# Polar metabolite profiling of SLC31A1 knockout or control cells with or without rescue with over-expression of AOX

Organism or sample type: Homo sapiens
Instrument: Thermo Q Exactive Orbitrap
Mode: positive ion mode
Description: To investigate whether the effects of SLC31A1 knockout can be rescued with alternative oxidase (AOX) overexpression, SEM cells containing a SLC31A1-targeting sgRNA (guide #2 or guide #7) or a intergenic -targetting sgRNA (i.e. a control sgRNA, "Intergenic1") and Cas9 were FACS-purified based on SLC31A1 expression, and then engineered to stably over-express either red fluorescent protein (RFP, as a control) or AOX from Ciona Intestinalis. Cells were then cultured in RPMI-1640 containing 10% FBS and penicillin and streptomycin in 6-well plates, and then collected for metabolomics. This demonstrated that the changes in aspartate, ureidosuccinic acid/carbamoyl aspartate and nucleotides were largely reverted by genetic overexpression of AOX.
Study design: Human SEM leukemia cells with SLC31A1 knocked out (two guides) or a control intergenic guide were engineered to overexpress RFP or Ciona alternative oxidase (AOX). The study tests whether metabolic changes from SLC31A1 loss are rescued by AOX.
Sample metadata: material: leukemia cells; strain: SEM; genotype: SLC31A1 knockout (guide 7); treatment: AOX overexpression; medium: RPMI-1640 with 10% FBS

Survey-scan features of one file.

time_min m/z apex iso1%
3.28 362.108 6.9e4 -
3.28 243.097 6.0e4 -
3.28 90.091 5.6e4 -
3.28 124.076 4.9e4 -
3.28 381.020 4.6e4 -
3.30 846.897 2.7e5 33
3.30 126.055 1.9e5 -
3.30 269.046 1.3e5 -
3.30 134.060 6.3e4 -
3.30 285.108 5.1e4 -
3.33 323.103 2.0e5 -
3.33 445.944 1.8e5 -
3.33 177.066 1.2e5 -
3.33 428.949 7.4e4 -
3.33 196.097 6.5e4 -
3.33 445.726 5.8e4 -
3.33 230.175 4.8e4 -
3.33 127.041 3.8e4 -
3.35 168.065 3.2e5 -
3.35 152.071 2.3e5 -
3.35 185.099 2.2e5 -
3.35 131.034 1.5e5 -
3.35 150.055 1.1e5 -
3.35 240.152 6.5e4 -
3.35 172.116 5.0e4 -
3.37 95.060 2.5e5 -
3.37 211.088 1.3e5 -
3.37 138.055 1.2e5 -
3.37 235.007 9.3e4 -
3.37 209.102 3.7e4 -
3.40 171.076 3.4e5 -
3.40 270.315 8.9e4 -
3.40 377.144 6.7e4 -
3.40 108.068 6.4e4 -
3.40 193.163 5.2e4 -
3.40 227.066 4.8e4 -
3.40 153.091 4.6e4 -
3.40 170.092 4.2e4 -
3.40 146.118 3.7e4 -
3.42 185.161 9.4e4 -
